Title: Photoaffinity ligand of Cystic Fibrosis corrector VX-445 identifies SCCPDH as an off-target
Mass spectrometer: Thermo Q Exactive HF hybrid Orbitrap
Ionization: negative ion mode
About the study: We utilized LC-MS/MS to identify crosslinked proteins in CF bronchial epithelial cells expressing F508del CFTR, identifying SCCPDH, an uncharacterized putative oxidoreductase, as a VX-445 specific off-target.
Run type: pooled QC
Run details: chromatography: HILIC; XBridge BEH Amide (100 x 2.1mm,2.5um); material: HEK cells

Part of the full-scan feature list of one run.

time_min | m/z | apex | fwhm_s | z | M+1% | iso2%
7.38 | 99.926 | 1.5e5 | 4 | - | - | -
7.39 | 272.995 | 5.8e4 | 11 | - | - | -
7.39 | 209.004 | 4.6e4 | 13 | - | - | -
7.40 | 200.973 | 1.5e5 | 11 | - | - | -
7.40 | 99.926 | 1.4e5 | 5 | - | - | -
7.40 | 91.030 | 3.1e4 | 20 | - | - | -
7.40 | 390.871 | 3.0e4 | 15 | - | - | -
7.40 | 275.054 | 1.8e5 | 6 | 1 | 9 | 34
7.41 | 302.073 | 1.0e5 | 6 | - | - | -
7.41 | 149.045 | 3.1e4 | 10 | - | - | -
7.41 | 186.038 | 1.9e5 | 13 | 1 | 7 | -
7.41 | 292.000 | 3.6e4 | 5 | - | - | -
7.41 | 291.008 | 5.4e4 | 16 | - | - | -
7.41 | 105.019 | 3.5e4 | 13 | - | - | -
7.41 | 216.087 | 3.2e4 | 7 | - | - | -
7.42 | 117.928 | 9.9e4 | 9 | - | - | -
7.42 | 194.905 | 4.5e4 | 11 | - | - | -
7.42 | 243.099 | 1.5e5 | 5 | - | - | -
7.43 | 187.941 | 1.7e5 | 14 | - | - | -
7.43 | 135.029 | 1.6e5 | 10 | 1 | 6 | -
7.43 | 260.958 | 1.4e5 | 5 | 1 | 12 | -
7.44 | 153.000 | 6.9e4 | 6 | - | - | -
7.44 | 156.947 | 4.1e4 | 5 | - | - | -
7.44 | 250.982 | 3.0e4 | 5 | - | - | -
7.45 | 96.970 | 1.1e5 | 10 | - | - | -
7.45 | 232.931 | 6.6e4 | 13 | - | - | -
7.45 | 115.003 | 6.0e4 | 12 | - | - | -
7.45 | 347.075 | 4.4e4 | 4 | - | - | -
7.45 | 229.937 | 3.7e4 | 14 | - | - | -
7.45 | 219.955 | 4.8e4 | 6 | - | - | -
7.45 | 374.094 | 4.0e4 | 5 | - | - | -
7.45 | 321.050 | 7.7e4 | 6 | - | - | -
7.47 | 138.984 | 1.2e5 | 13 | - | - | -
7.47 | 448.006 | 3.2e4 | 5 | - | - | -
7.48 | 342.044 | 2.2e5 | 9 | - | - | -
7.49 | 410.032 | 4.9e4 | 9 | - | - | -
7.50 | 240.051 | 4.6e4 | 8 | - | - | -
7.50 | 372.974 | 3.8e4 | 10 | - | - | -
7.50 | 402.985 | 3.1e4 | 7 | - | - | -
7.52 | 419.988 | 4.4e4 | 7 | - | - | -
7.55 | 290.089 | 4.0e4 | 9 | - | - | -
7.57 | 211.001 | 4.3e4 | 6 | - | - | -
7.59 | 115.920 | 2.1e5 | 9 | - | - | -
7.60 | 229.083 | 3.4e4 | 5 | - | - | -
7.64 | 144.923 | 1.8e5 | 17 | - | - | -
7.64 | 134.894 | 8.7e4 | 19 | - | - | -
7.64 | 118.923 | 4.7e4 | 16 | - | - | -
7.68 | 173.926 | 4.2e4 | 16 | - | - | -
7.68 | 115.920 | 2.0e5 | 6 | - | - | -
7.70 | 341.109 | 4.0e4 | 5 | - | - | -
7.70 | 171.946 | 3.8e4 | 17 | - | - | -
7.71 | 387.115 | 1.4e5 | 5 | 1 | 18 | -
7.71 | 128.035 | 8.7e4 | 1 | - | - | -
7.71 | 404.105 | 7.4e4 | 4 | 1 | 13 | -
7.71 | 127.051 | 1.6e5 | 1 | - | - | -
7.71 | 377.086 | 5.3e4 | 4 | - | - | -
7.72 | 146.045 | 2.1e5 | 1 | - | - | -
7.72 | 213.049 | 1.2e5 | 5 | - | - | -
7.72 | 230.039 | 3.7e4 | 2 | - | - | -
7.73 | 487.179 | 9.5e4 | 3 | 1 | 18 | -
7.73 | 265.021 | 3.2e4 | 3 | - | - | -
7.73 | 313.113 | 1.3e5 | 3 | 1 | 10 | -
7.73 | 135.029 | 1.1e5 | 3 | - | - | -
7.74 | 331.996 | 5.0e4 | 3 | - | - | -
7.74 | 164.038 | 4.9e4 | 6 | - | - | -
7.74 | 244.987 | 4.4e4 | 5 | - | - | -
7.74 | 145.057 | 5.5e4 | 4 | - | - | -
7.74 | 106.041 | 5.3e4 | 1 | - | - | -
7.74 | 109.040 | 5.2e4 | 20 | - | - | -
7.74 | 291.131 | 5.0e4 | 3 | - | - | -
7.75 | 336.079 | 4.7e4 | 3 | - | - | -
7.75 | 314.097 | 1.5e5 | 3 | 1 | 10 | -
7.75 | 101.072 | 3.2e4 | 5 | - | - | -
7.76 | 491.096 | 3.8e4 | 4 | 1 | 32 | -
7.76 | 348.035 | 3.4e4 | 4 | - | - | -
7.77 | 488.163 | 1.0e5 | 4 | - | - | -
7.77 | 346.034 | 5.1e4 | 5 | - | - | -
7.77 | 182.986 | 4.2e4 | 5 | - | - | -
7.77 | 347.103 | 3.1e4 | 4 | - | - | -
7.77 | 359.045 | 4.3e4 | 8 | - | - | -
7.77 | 201.088 | 3.2e4 | 6 | - | - | -
7.78 | 112.985 | 2.3e5 | 6 | - | - | -
7.78 | 115.003 | 5.0e4 | 13 | - | - | -
7.78 | 200.997 | 3.4e4 | 7 | - | - | -
7.79 | 331.046 | 4.9e4 | 7 | - | - | -
7.79 | 235.004 | 4.8e4 | 8 | - | - | -
7.79 | 353.027 | 3.0e4 | 10 | - | - | -
7.79 | 435.041 | 3.0e4 | 8 | - | - | -
7.80 | 337.063 | 2.3e5 | 8 | 1 | 13 | -
7.80 | 191.019 | 1.5e5 | 8 | - | - | -
7.80 | 145.611 | 5.7e4 | 3 | - | - | -
7.80 | 146.482 | 5.3e4 | 4 | - | - | -
7.80 | 506.099 | 3.9e4 | 8 | - | - | -
7.80 | 267.010 | 3.9e4 | 11 | - | - | -
7.80 | 184.970 | 3.8e4 | 6 | - | - | -
7.81 | 346.011 | 1.8e5 | 7 | - | - | -
7.81 | 347.019 | 1.4e5 | 6 | 1 | 14 | 60
7.81 | 286.974 | 1.2e5 | 9 | - | - | -
7.81 | 170.991 | 1.1e5 | 10 | - | - | -
7.81 | 147.042 | 1.0e5 | 6 | - | - | -
7.81 | 201.981 | 9.1e4 | 7 | - | - | -
7.81 | 369.000 | 8.5e4 | 8 | - | - | -
7.81 | 202.997 | 6.3e4 | 10 | - | - | -
7.81 | 515.047 | 5.3e4 | 6 | - | - | -
7.81 | 452.171 | 5.0e4 | 4 | - | - | -
7.81 | 165.960 | 4.6e4 | 7 | - | - | -
7.81 | 227.960 | 4.5e4 | 6 | - | - | -
7.81 | 371.001 | 5.8e4 | 8 | - | - | -
7.81 | 185.006 | 5.0e4 | 9 | - | - | -
7.81 | 252.994 | 4.1e4 | 7 | - | - | -
7.81 | 399.010 | 3.8e4 | 9 | - | - | -
7.82 | 293.099 | 1.4e5 | 6 | - | - | -
7.82 | 266.005 | 8.2e4 | 8 | - | - | -
7.82 | 168.027 | 7.4e4 | 11 | - | - | -
7.82 | 420.199 | 6.4e4 | 6 | - | - | -
7.82 | 285.001 | 4.6e4 | 8 | - | - | -
7.82 | 220.988 | 4.3e4 | 4 | - | - | -
7.82 | 334.997 | 3.4e4 | 11 | - | - | -
7.82 | 431.016 | 3.0e4 | 9 | - | - | -
7.83 | 244.023 | 5.6e4 | 7 | - | - | -
7.83 | 268.916 | 5.2e4 | 7 | - | - | -
7.83 | 153.000 | 3.8e4 | 6 | - | - | -
7.83 | 171.006 | 3.8e4 | 6 | - | - | -
7.83 | 451.003 | 2.9e4 | 7 | - | - | -
7.83 | 118.050 | 1.5e5 | 7 | - | - | -
7.83 | 316.085 | 7.7e4 | 7 | 1 | 17 | -
7.83 | 129.019 | 5.9e4 | 6 | - | - | -
7.83 | 338.026 | 5.4e4 | 9 | - | - | -
7.83 | 484.117 | 4.0e4 | 7 | - | - | -
7.83 | 516.053 | 3.7e4 | 4 | - | - | -
7.83 | 367.003 | 3.6e4 | 11 | - | - | -
7.83 | 188.981 | 3.5e4 | 11 | - | - | -
7.83 | 299.016 | 3.4e4 | 8 | - | - | -
7.83 | 372.996 | 3.1e4 | 8 | - | - | -
7.84 | 316.044 | 6.3e4 | 6 | - | - | -
7.84 | 214.033 | 5.3e4 | 10 | - | - | -
7.84 | 74.025 | 5.3e4 | 8 | - | - | -
7.84 | 246.971 | 4.4e4 | 6 | - | - | -
7.84 | 176.997 | 3.9e4 | 5 | - | - | -
7.84 | 344.980 | 3.6e4 | 7 | - | - | -
7.84 | 331.056 | 3.4e4 | 6 | - | - | -
7.85 | 343.995 | 5.7e4 | 6 | - | - | -
7.86 | 414.079 | 7.6e4 | 5 | - | - | -
7.87 | 317.007 | 3.9e4 | 11 | - | - | -
7.87 | 134.017 | 3.3e4 | 12 | - | - | -
7.87 | 232.931 | 3.5e4 | 16 | - | - | -
7.87 | 344.969 | 9.4e4 | 4 | 1 | 16 | -
7.88 | 187.941 | 9.0e4 | 15 | - | - | -
7.88 | 117.928 | 5.1e4 | 25 | - | - | -
7.88 | 96.970 | 1.6e5 | 3 | - | - | -
7.90 | 243.028 | 3.1e4 | 6 | - | - | -
7.90 | 231.023 | 3.0e4 | 12 | - | - | -
7.92 | 963.487 | 3.0e4 | 7 | 1 | 75 | -
7.93 | 403.149 | 5.4e4 | 6 | - | - | -
7.94 | 135.029 | 9.9e4 | 1 | - | - | -
7.94 | 134.047 | 6.1e4 | 44 | - | - | -
7.94 | 135.029 | 1.1e5 | 5 | - | - | -
7.94 | 217.083 | 4.3e4 | 5 | - | - | -
7.95 | 113.035 | 4.1e4 | 5 | - | - | -
7.95 | 115.920 | 1.4e5 | 3 | - | - | -
7.95 | 370.089 | 4.4e4 | 6 | - | - | -
7.97 | 96.969 | 1.3e5 | 2 | - | - | -
7.97 | 354.073 | 3.0e4 | 6 | - | - | -
7.98 | 173.926 | 4.8e4 | 15 | - | - | -
8.00 | 195.008 | 7.7e4 | 6 | - | - | -
8.01 | 146.938 | 4.6e4 | 48 | - | - | -
8.02 | 171.946 | 4.0e4 | 14 | - | - | -
8.02 | 118.923 | 3.5e4 | 16 | - | - | -
8.03 | 359.169 | 3.1e4 | 5 | - | - | -
8.06 | 207.931 | 3.1e4 | 26 | - | - | -
8.07 | 146.965 | 5.7e4 | 9 | - | - | -
8.08 | 115.920 | 1.8e5 | 7 | - | - | -
8.08 | 134.894 | 6.1e4 | 9 | - | - | -
8.08 | 383.115 | 5.6e4 | 6 | 1 | 16 | -
8.11 | 131.082 | 1.3e5 | 5 | 1 | 6 | -
8.11 | 132.867 | 4.3e4 | 16 | - | - | -
8.12 | 174.088 | 1.1e5 | 5 | - | - | -
8.16 | 96.970 | 1.1e5 | 7 | - | - | -
8.16 | 106.041 | 6.4e4 | 1 | - | - | -
8.16 | 203.067 | 3.3e4 | 6 | - | - | -
8.16 | 134.864 | 3.1e4 | 15 | - | - | -
8.17 | 238.994 | 6.0e4 | 4 | - | - | -
8.17 | 365.003 | 3.3e4 | 4 | - | - | -
8.19 | 386.063 | 7.0e4 | 3 | 1 | 13 | -
8.19 | 78.959 | 1.4e5 | 4 | - | - | -
8.19 | 343.020 | 1.4e5 | 3 | 1 | 8 | -
8.20 | 270.932 | 1.2e5 | 8 | - | - | -
8.20 | 500.073 | 4.5e4 | 4 | 1 | 22 | -
8.22 | 521.133 | 2.3e5 | 4 | 1 | 22 | -
8.22 | 479.094 | 1.4e5 | 7 | - | - | -
8.23 | 90.010 | 6.0e4 | 142 | - | - | -
8.25 | 187.941 | 1.1e5 | 16 | - | - | -
8.25 | 306.178 | 3.5e4 | 6 | - | - | -
8.25 | 317.006 | 4.1e4 | 14 | - | - | -
8.26 | 128.035 | 2.3e5 | 3 | - | - | -
8.26 | 235.004 | 5.2e4 | 12 | - | - | -
8.26 | 920.246 | 4.2e4 | 3 | - | - | -
8.26 | 170.991 | 9.1e4 | 13 | - | - | -
8.26 | 267.010 | 6.0e4 | 12 | - | - | -
8.26 | 480.087 | 3.7e4 | 7 | - | - | -
8.26 | 451.002 | 3.1e4 | 11 | - | - | -
8.27 | 232.931 | 4.8e4 | 11 | - | - | -
8.27 | 325.991 | 4.7e4 | 8 | - | - | -
8.27 | 686.143 | 4.7e4 | 8 | - | - | -
8.27 | 367.003 | 4.2e4 | 14 | - | - | -
8.27 | 636.147 | 3.5e4 | 6 | - | - | -
8.27 | 349.013 | 4.4e4 | 14 | - | - | -
8.28 | 76.520 | 1.4e5 | 7 | - | - | -
8.28 | 476.075 | 4.6e4 | 5 | - | - | -
8.28 | 254.078 | 4.6e4 | 6 | - | - | -
8.28 | 188.981 | 3.3e4 | 17 | - | - | -
8.28 | 250.996 | 3.1e4 | 6 | - | - | -
8.29 | 635.144 | 1.5e5 | 6 | - | - | -
8.29 | 407.004 | 6.8e4 | 5 | - | - | -
8.29 | 117.928 | 6.5e4 | 2 | - | - | -
8.29 | 288.066 | 6.3e4 | 5 | - | - | -
8.29 | 304.760 | 6.1e4 | 2 | - | - | -
8.29 | 307.402 | 5.4e4 | 3 | - | - | -
8.29 | 667.080 | 5.0e4 | 5 | - | - | -
8.29 | 381.019 | 4.2e4 | 11 | - | - | -
8.29 | 417.001 | 3.8e4 | 8 | - | - | -
8.29 | 399.010 | 3.6e4 | 15 | - | - | -
8.29 | 152.996 | 3.6e4 | 12 | - | - | -
8.29 | 449.007 | 3.6e4 | 13 | - | - | -
8.29 | 101.024 | 3.4e4 | 7 | - | - | -
8.29 | 343.006 | 3.2e4 | 8 | - | - | -
8.29 | 407.999 | 3.0e4 | 4 | - | - | -
8.29 | 666.073 | 6.5e4 | 5 | - | - | -
8.29 | 447.006 | 6.5e4 | 5 | - | - | -
8.29 | 252.994 | 4.3e4 | 12 | - | - | -
8.29 | 286.996 | 3.1e4 | 11 | - | - | -
8.29 | 120.993 | 3.1e4 | 7 | - | - | -
8.29 | 459.011 | 3.0e4 | 3 | - | - | -
8.30 | 404.054 | 9.4e4 | 6 | - | - | -
8.30 | 172.009 | 8.9e4 | 5 | - | - | -
8.30 | 76.522 | 7.6e4 | 7 | - | - | -
8.30 | 168.981 | 5.1e4 | 9 | - | - | -
8.30 | 669.081 | 3.2e4 | 3 | - | - | -
8.30 | 278.981 | 2.1e5 | 5 | 1 | 14 | -
8.30 | 359.996 | 5.3e4 | 8 | - | - | -
8.30 | 361.996 | 4.3e4 | 4 | - | - | -
8.30 | 101.933 | 3.6e4 | 9 | - | - | -
8.30 | 131.045 | 3.4e4 | 4 | - | - | -
8.30 | 463.023 | 3.2e4 | 11 | - | - | -
8.30 | 431.016 | 3.1e4 | 16 | - | - | -
8.31 | 351.070 | 1.3e5 | 4 | - | - | -
8.31 | 87.009 | 1.2e5 | 6 | - | - | -
8.31 | 94.995 | 6.4e4 | 9 | - | - | -
8.31 | 700.158 | 6.1e4 | 4 | - | - | -
8.31 | 141.019 | 3.7e4 | 5 | - | - | -
8.31 | 173.010 | 3.6e4 | 5 | - | - | -
8.31 | 302.991 | 3.3e4 | 9 | - | - | -
8.31 | 196.894 | 2.9e4 | 6 | - | - | -
8.31 | 185.006 | 5.0e4 | 11 | - | - | -
8.31 | 374.114 | 4.7e4 | 5 | - | - | -
8.31 | 99.009 | 4.4e4 | 5 | - | - | -
8.31 | 111.008 | 3.1e4 | 7 | - | - | -
8.32 | 167.997 | 1.5e5 | 4 | - | - | -
8.32 | 302.052 | 1.4e5 | 7 | 1 | 15 | -
8.32 | 175.072 | 1.2e5 | 5 | - | - | -
8.32 | 424.032 | 1.1e5 | 4 | 1 | 29 | -
8.32 | 277.033 | 9.2e4 | 5 | - | - | -
8.32 | 92.996 | 9.0e4 | 16 | - | - | -
8.32 | 249.055 | 8.0e4 | 4 | - | - | -
8.32 | 118.050 | 7.7e4 | 9 | - | - | -
8.32 | 102.056 | 7.1e4 | 5 | - | - | -
8.32 | 329.062 | 6.4e4 | 4 | - | - | -
8.32 | 675.123 | 6.0e4 | 5 | - | - | -
8.32 | 285.001 | 5.9e4 | 12 | - | - | -
8.32 | 125.024 | 5.5e4 | 6 | - | - | -
8.32 | 166.975 | 4.7e4 | 6 | - | - | -
8.32 | 277.973 | 4.5e4 | 7 | - | - | -
8.32 | 351.009 | 4.1e4 | 7 | - | - | -
8.32 | 220.988 | 4.0e4 | 7 | - | - | -
8.32 | 145.061 | 4.0e4 | 5 | - | - | -
8.32 | 299.016 | 4.0e4 | 10 | - | - | -
8.32 | 396.046 | 3.6e4 | 4 | - | - | -
8.32 | 390.871 | 3.1e4 | 9 | - | - | -
8.33 | 418.183 | 2.0e5 | 4 | 1 | 20 | -
8.33 | 117.928 | 1.2e5 | 5 | - | - | -
8.33 | 367.105 | 9.5e4 | 5 | - | - | -
8.33 | 572.258 | 8.1e4 | 5 | 1 | 34 | -
8.33 | 168.990 | 7.6e4 | 6 | - | - | -
8.33 | 185.056 | 7.3e4 | 4 | - | - | -
8.33 | 334.997 | 5.0e4 | 5 | - | - | -
8.33 | 110.984 | 4.7e4 | 4 | - | - | -
8.33 | 86.515 | 4.5e4 | 4 | - | - | -
8.33 | 652.212 | 4.1e4 | 4 | - | - | -
8.33 | 291.049 | 4.0e4 | 5 | - | - | -
8.33 | 261.003 | 3.4e4 | 8 | - | - | -
8.34 | 153.000 | 7.1e4 | 8 | - | - | -
8.34 | 273.979 | 4.8e4 | 5 | - | - | -
8.34 | 247.093 | 3.7e4 | 5 | - | - | -
8.34 | 412.032 | 3.4e4 | 4 | - | - | -
8.34 | 697.105 | 3.2e4 | 4 | - | - | -
8.34 | 550.131 | 3.0e4 | 2 | - | - | -
8.34 | 536.096 | 3.0e4 | 4 | - | - | -
8.35 | 414.044 | 2.2e5 | 5 | - | - | -
8.35 | 445.981 | 1.7e5 | 5 | 1 | 17 | 9
8.35 | 693.121 | 1.4e5 | 4 | 1 | 28 | -
8.35 | 229.083 | 1.3e5 | 4 | - | - | -
8.35 | 135.029 | 1.1e5 | 15 | - | - | -
8.35 | 193.035 | 9.5e4 | 5 | - | - | -
8.35 | 308.099 | 8.8e4 | 5 | - | - | -
8.35 | 114.055 | 8.6e4 | 5 | - | - | -
8.35 | 715.103 | 7.4e4 | 4 | - | - | -
8.35 | 242.052 | 6.2e4 | 8 | - | - | -
8.35 | 444.033 | 5.8e4 | 6 | - | - | -
8.35 | 518.070 | 5.5e4 | 4 | - | - | -
8.35 | 195.051 | 5.0e4 | 8 | - | - | -
8.35 | 409.067 | 4.2e4 | 3 | - | - | -
8.35 | 482.031 | 3.8e4 | 4 | - | - | -
8.36 | 217.030 | 1.6e5 | 6 | - | - | -
8.36 | 293.082 | 1.5e5 | 4 | 1 | 10 | -
8.36 | 106.040 | 9.4e4 | 3 | - | - | -
8.36 | 216.099 | 5.7e4 | 4 | - | - | -
8.36 | 114.933 | 5.4e4 | 7 | - | - | -
8.36 | 115.003 | 5.3e4 | 17 | - | - | -
8.36 | 201.135 | 4.4e4 | 5 | - | - | -
8.36 | 118.926 | 3.6e4 | 7 | - | - | -
8.37 | 233.078 | 1.3e5 | 4 | 1 | 12 | -
8.38 | 134.046 | 6.8e4 | 16 | - | - | -
8.38 | 225.019 | 5.3e4 | 4 | - | - | -
8.39 | 529.122 | 4.9e4 | 4 | 1 | 18 | -
8.39 | 91.030 | 3.0e4 | 16 | - | - | -
8.40 | 387.115 | 4.4e4 | 9 | - | - | -
8.41 | 670.093 | 5.8e4 | 5 | - | - | -
8.41 | 146.938 | 4.8e4 | 18 | - | - | -
8.42 | 422.954 | 4.7e4 | 6 | - | - | -
8.43 | 391.017 | 4.0e4 | 6 | - | - | -
8.44 | 647.066 | 3.1e4 | 4 | 1 | 26 | -
8.44 | 88.040 | 1.0e5 | 4 | - | - | -
8.44 | 506.095 | 3.5e4 | 5 | - | - | -
8.45 | 236.023 | 1.1e5 | 6 | 1 | 9 | -
8.48 | 100.933 | 1.7e5 | 6 | - | - | -
8.48 | 122.985 | 3.1e4 | 11 | - | - | -
8.48 | 229.067 | 4.0e4 | 11 | 1 | 22 | -
8.53 | 421.006 | 1.3e5 | 4 | 1 | 12 | -
8.54 | 595.950 | 3.1e4 | 6 | - | - | -
8.55 | 378.013 | 4.7e4 | 7 | - | - | -
8.55 | 693.927 | 3.7e4 | 8 | - | - | -
8.55 | 475.990 | 1.1e5 | 9 | - | - | -
8.55 | 444.033 | 6.1e4 | 7 | - | - | -
8.56 | 128.035 | 1.1e5 | 5 | - | - | -
8.56 | 573.967 | 1.1e5 | 8 | 1 | 7 | -
8.56 | 280.036 | 1.1e5 | 8 | - | - | -
8.56 | 769.922 | 4.2e4 | 6 | - | - | -
8.56 | 268.983 | 3.1e4 | 8 | - | - | -
8.57 | 791.904 | 3.6e4 | 7 | - | - | -
8.57 | 444.820 | 5.0e4 | 12 | - | - | -
8.58 | 106.041 | 9.9e4 | 1 | - | - | -
8.58 | 608.838 | 7.2e4 | 9 | - | - | -
8.58 | 197.895 | 6.5e4 | 12 | 1 | 18 | -
8.58 | 512.823 | 3.0e4 | 6 | - | - | -
8.58 | 671.945 | 6.1e4 | 7 | - | - | -
8.58 | 706.815 | 5.0e4 | 6 | - | - | -
8.59 | 488.878 | 1.8e5 | 6 | - | - | -
8.59 | 98.974 | 8.1e4 | 7 | - | - | -
8.59 | 294.928 | 4.0e4 | 6 | - | - | -
8.59 | 804.792 | 3.3e4 | 6 | - | - | -
8.60 | 586.855 | 8.9e4 | 5 | - | - | -
8.60 | 320.063 | 7.3e4 | 15 | - | - | -
8.60 | 164.956 | 7.2e4 | 33 | - | - | -
8.61 | 128.035 | 1.3e5 | 9 | 1 | 7 | -
8.62 | 178.884 | 1.9e5 | 9 | - | - | -
8.62 | 194.900 | 3.3e4 | 9 | - | - | -
8.62 | 356.999 | 4.1e4 | 7 | - | - | -
8.62 | 510.861 | 1.3e5 | 9 | - | - | -
8.62 | 259.023 | 7.0e4 | 5 | - | - | -
8.62 | 134.046 | 6.7e4 | 12 | - | - | -
8.63 | 314.906 | 2.0e5 | 14 | - | - | -
8.63 | 133.013 | 1.9e5 | 2 | - | - | -
8.63 | 294.872 | 3.5e4 | 11 | - | - | -
8.63 | 446.820 | 3.0e4 | 11 | - | - | -
8.65 | 630.820 | 4.2e4 | 10 | - | - | -
8.66 | 104.025 | 4.4e4 | 141 | - | - | -
8.66 | 96.975 | 3.2e4 | 5 | - | - | -
8.66 | 133.014 | 2.2e5 | 2 | - | - | -
8.66 | 96.966 | 3.0e4 | 3 | - | - | -
8.67 | 532.843 | 5.1e4 | 14 | - | - | -
8.67 | 116.928 | 1.9e5 | 4 | - | - | -
8.67 | 445.017 | 1.2e5 | 5 | 1 | 13 | -
8.69 | 112.985 | 2.0e5 | 3 | - | - | -
8.70 | 216.928 | 1.1e5 | 20 | - | - | -
8.70 | 198.918 | 3.4e4 | 18 | - | - | -
8.72 | 116.928 | 2.3e5 | 2 | - | - | -
8.72 | 313.045 | 2.0e5 | 6 | 1 | 10 | -
8.72 | 411.022 | 9.0e4 | 6 | 1 | 12 | -
8.72 | 434.865 | 4.3e4 | 11 | - | - | -
8.72 | 152.002 | 4.3e4 | 5 | - | - | -
8.73 | 116.928 | 2.3e5 | 1 | - | - | -
8.73 | 128.035 | 9.5e4 | 12 | 1 | 7 | -
8.73 | 112.985 | 2.0e5 | 2 | - | - | -
8.73 | 100.933 | 1.4e5 | 8 | - | - | -
8.73 | 134.047 | 6.6e4 | 3 | - | - | -
8.74 | 275.089 | 6.9e4 | 5 | - | - | -
8.75 | 211.001 | 5.4e4 | 10 | - | - | -
8.77 | 116.928 | 2.3e5 | 3 | - | - | -
8.79 | 326.989 | 7.5e4 | 7 | - | - | -
8.80 | 231.932 | 1.6e5 | 74 | - | - | -
